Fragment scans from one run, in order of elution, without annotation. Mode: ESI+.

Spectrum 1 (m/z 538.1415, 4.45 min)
#m/e,intensity %
191.0011,4
207.0323,35
209.0096,5
223.0632,100
225.0428,22
265.0146,4
281.0501,76
297.0808,10
299.0631,35
415.0324,3
503.0985,3
521.1148,25
538.1418,22

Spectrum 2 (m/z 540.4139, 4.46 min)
#m/e,intensity %
142.0264,66
191.0002,4
207.0310,34
208.0322,14
209.0293,26
211.0071,4
223.0629,97
224.0648,37
225.0605,89
226.0436,9
227.0396,12
267.0169,3
281.0495,51
282.0500,26
283.0500,69
297.0813,8
298.0790,4
299.0634,30
300.0641,16
301.0587,36
417.0383,6
505.1007,17
505.1257,5
523.1145,77
540.4133,100

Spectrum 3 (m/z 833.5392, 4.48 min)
#m/e,intensity %
163.1163,4
184.0749,4
219.1739,16
355.0762,5
356.0533,3
356.0733,2
362.1756,4
468.2111,5
524.2714,11
542.2631,2
542.2877,3
581.9562,4
585.9882,4
598.3330,3
648.0061,3
658.9874,4
659.0165,3
659.9995,39
686.3582,3
704.3748,3
704.3998,9
721.0175,2
722.0098,18
722.0311,6
738.0285,6
760.4507,20
773.5266,4
784.0206,6
798.0574,6
798.0818,6
798.2344,5
798.4839,2
816.0865,4
816.1240,2
816.5135,4
833.5359,100

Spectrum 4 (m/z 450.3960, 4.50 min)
#m/e,intensity %
59.0629,87
60.0660,12
60.0831,6
88.1137,7
137.0609,41
389.3389,100
389.3632,7
415.2693,17
427.3741,5
433.1852,5
450.4015,53

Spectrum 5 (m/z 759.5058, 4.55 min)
#m/e,intensity %
177.1246,13
184.0730,67
185.0783,9
203.1432,5
219.1744,100
281.0510,6
282.0526,4
415.0414,3
416.0267,4
430.0848,4
504.1019,8
653.3745,7
699.3675,10
742.4728,24
742.4986,5
759.4971,85

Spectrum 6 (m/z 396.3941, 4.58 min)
#m/e,intensity %
55.0573,9
57.0739,6
59.0637,86
101.0580,14
113.1356,10
149.0226,100
172.0393,4
219.0668,3
229.9690,12
249.0717,23
261.1497,23
284.1601,4
338.3387,12
379.2119,62
379.3005,7
396.3952,37

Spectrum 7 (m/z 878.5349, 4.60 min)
#m/e,intensity %
161.0952,1
184.0733,12
222.0910,3
341.1293,2
354.1185,2
506.3269,1
537.3389,1
550.3397,2
550.3642,4
594.3777,4
605.4017,30
637.3860,1
650.3784,1
650.4017,1
712.3729,4
825.2355,2
878.5389,100

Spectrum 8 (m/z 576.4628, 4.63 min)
#m/e,intensity %
88.1154,5
124.0081,4
299.0249,8
315.0559,4
334.2411,35
352.2527,48
463.0457,33
479.0808,100
497.0775,4
497.0910,9
520.1047,77
558.4498,20
576.4684,83

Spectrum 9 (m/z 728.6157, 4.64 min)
#m/e,intensity %
113.1337,3
149.0228,40
167.0329,13
184.0755,17
261.1540,11
279.1635,9
337.2644,5
338.2778,14
338.3006,3
338.3396,3
339.1045,4
355.0646,5
391.2835,100
415.0358,10
418.3777,4
455.2973,5
615.4148,7
668.4025,7
668.4171,6
669.4738,4
693.1729,6
711.4862,5

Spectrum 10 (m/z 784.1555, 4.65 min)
#m/e,intensity %
135.0621,10
184.0769,4
460.9502,28
522.9664,18
599.0442,4
611.0371,100
673.0322,3
673.0606,5
689.0670,5
784.1578,31

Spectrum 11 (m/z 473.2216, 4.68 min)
#m/e,intensity %
147.0199,10
147.1171,4
165.0311,4
210.9905,3
229.0015,4
305.0333,5
361.0951,12
417.1579,100
473.2205,37

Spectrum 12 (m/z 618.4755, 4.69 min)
#m/e,intensity %
149.0246,2
167.0288,2
253.2192,4
267.2250,3
267.2328,3
270.2372,2
284.2581,3
305.9336,2
334.2426,13
348.2560,13
352.2744,2
366.2639,5
391.2829,4
559.3442,3
600.4626,54
601.3553,6
618.4686,100

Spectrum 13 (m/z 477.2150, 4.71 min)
#m/e,intensity %
147.1177,4
159.0804,3
213.1607,5
215.1433,8
223.0524,15
243.1722,6
271.2052,13
279.1151,22
305.0358,14
335.1766,48
361.0938,28
417.1587,100
435.1682,4

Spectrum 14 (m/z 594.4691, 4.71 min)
#m/e,intensity %
104.1094,19
105.1127,4
149.1329,4
184.0732,99
189.1725,7
203.1793,4
217.1917,5
257.2298,9
334.2498,5
335.2389,11
335.2741,5
352.2470,24
353.2545,12
397.3809,100
559.4369,5
576.4332,46
577.4633,91

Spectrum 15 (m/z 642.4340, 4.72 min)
#m/e,intensity %
119.0847,5
223.0538,8
224.0633,6
273.2151,5
279.1147,7
297.1304,4
335.1729,6
336.1676,4
397.0638,7
453.1295,13
456.1340,9
457.1418,3
509.1910,33
512.1858,16
513.1904,6
565.2355,4
565.2560,4
567.2534,4
568.2623,11
569.2565,12
621.2985,4
621.3176,9
624.3141,6
625.3224,100
625.4037,14
625.4252,7
642.4315,23

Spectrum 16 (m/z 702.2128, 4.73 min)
#m/e,intensity %
73.0511,4
223.0640,33
267.0031,16
267.0137,5
281.0486,30
297.0787,15
315.0897,16
341.0224,35
355.0691,86
359.0167,17
371.1032,100
429.0869,62
429.1137,6
445.1101,39
445.1300,20
519.1381,10
643.3032,11
644.2898,7
644.3029,30
702.2073,78

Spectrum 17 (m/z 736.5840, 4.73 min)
#m/e,intensity %
116.1440,5
184.0734,22
184.0941,1
535.5251,1
616.4073,2
622.3131,1
623.3147,8
676.4111,12
676.4468,2
694.4155,1
736.5812,100

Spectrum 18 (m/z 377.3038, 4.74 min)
#m/e,intensity %
256.9651,100
274.9770,26
317.0151,11
317.0490,4
377.3001,34

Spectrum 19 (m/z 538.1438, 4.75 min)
#m/e,intensity %
147.0660,12
178.9166,6
207.0339,31
209.0151,5
223.0662,58
225.0458,13
265.0172,8
281.0515,100
297.0793,18
299.0632,31
299.0844,4
326.9738,4
503.1043,54
505.0775,10
521.1191,75

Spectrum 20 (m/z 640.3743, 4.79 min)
#m/e,intensity %
223.0513,4
280.1181,3
336.1805,4
337.1837,3
454.1261,5
455.1287,6
510.1879,16
511.1913,26
566.2498,8
567.2538,25
622.3128,12
623.3150,100

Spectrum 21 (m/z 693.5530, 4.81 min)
#m/e,intensity %
184.0710,53
185.0869,3
186.0765,4
675.5405,5
693.5436,100

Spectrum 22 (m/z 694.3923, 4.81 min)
#m/e,intensity %
74.0984,11
184.0717,3
186.0776,1
509.1912,1
579.5356,11
621.3096,12
621.3557,2
694.3961,100

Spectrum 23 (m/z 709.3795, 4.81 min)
#m/e,intensity %
88.1133,100
89.0714,3
89.1171,14
345.0150,3
621.2983,9
622.3115,6

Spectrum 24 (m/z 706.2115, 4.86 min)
#m/e,intensity %
223.0642,6
224.0647,3
225.0615,6
266.9996,2
268.9964,4
281.0515,4
282.0526,3
283.0494,7
299.0805,5
301.0676,3
341.0192,4
342.0186,4
343.0159,12
344.0161,4
345.0146,5
355.0703,8
356.0704,10
357.0687,28
358.0692,12
359.0664,14
371.1025,7
372.1024,9
373.0994,25
374.1002,11
375.0973,13
429.0878,3
430.0892,4
431.0874,17
432.0873,10
433.0847,14
446.1210,4
447.1193,15
448.1187,9
449.1167,15
671.1725,13
706.2087,100

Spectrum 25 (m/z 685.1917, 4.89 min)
#m/e,intensity %
643.2864,31
644.2963,100
664.2578,4

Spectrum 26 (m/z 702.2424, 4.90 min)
#m/e,intensity %
207.0321,4
223.0632,23
266.9989,15
268.9801,3
281.0514,26
285.0113,4
297.0825,17
299.0641,4
315.0934,5
341.0183,37
355.0698,100
359.0284,9
371.1010,98
429.0871,72
445.1190,71
503.1066,3
519.1371,5
667.1750,23
685.1799,4

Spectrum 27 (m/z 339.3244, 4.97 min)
#m/e,intensity %
57.0726,8
71.0871,7
81.0719,3
85.1040,5
95.0868,7
97.1022,4
98.9760,56
114.9586,7
116.9864,6
123.1164,3
127.1451,4
154.9326,3
158.9963,100
159.0326,13
172.9422,5
177.0072,31
177.0431,3
219.0182,47
219.0524,27
219.0823,5
227.0884,6
237.0284,8
237.0639,8
249.2598,4
256.9655,14
267.2685,25
274.9741,9
278.9123,4
279.0400,8
279.0707,13
279.0913,8
279.1128,4
303.2613,3
322.1986,5
322.2432,8
322.2764,4

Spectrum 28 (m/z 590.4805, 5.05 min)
#m/e,intensity %
81.0696,1
124.0066,4
167.0690,1
200.2393,10
306.0218,1
334.2439,22
348.2540,30
352.2478,30
366.2663,34
367.3317,8
369.3549,3
383.3253,4
385.3510,3
530.2830,6
548.3149,1
555.4232,4
572.4681,21
573.3536,1
573.4032,3
573.4296,2
590.4785,100

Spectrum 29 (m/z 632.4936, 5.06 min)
#m/e,intensity %
161.1347,4
267.2282,11
279.0928,1
284.2569,5
348.2513,9
348.2693,1
390.2727,7
406.1559,3
449.1009,5
530.2472,3
614.4753,23
614.4893,9
614.5015,2
615.3790,7
632.4884,100

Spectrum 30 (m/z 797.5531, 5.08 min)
#m/e,intensity %
184.0719,11
185.0733,3
264.2597,1
264.2732,2
502.5007,1
520.5048,2
520.5199,4
614.4902,5
623.0278,2
633.0938,1
682.5613,29
700.5500,1
700.5729,7
735.4778,1
737.4858,9
738.4446,4
753.3665,1
753.4760,2
755.2901,1
762.5021,1
780.4986,3
780.5353,8
797.5504,100

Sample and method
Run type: pooled QC
Title: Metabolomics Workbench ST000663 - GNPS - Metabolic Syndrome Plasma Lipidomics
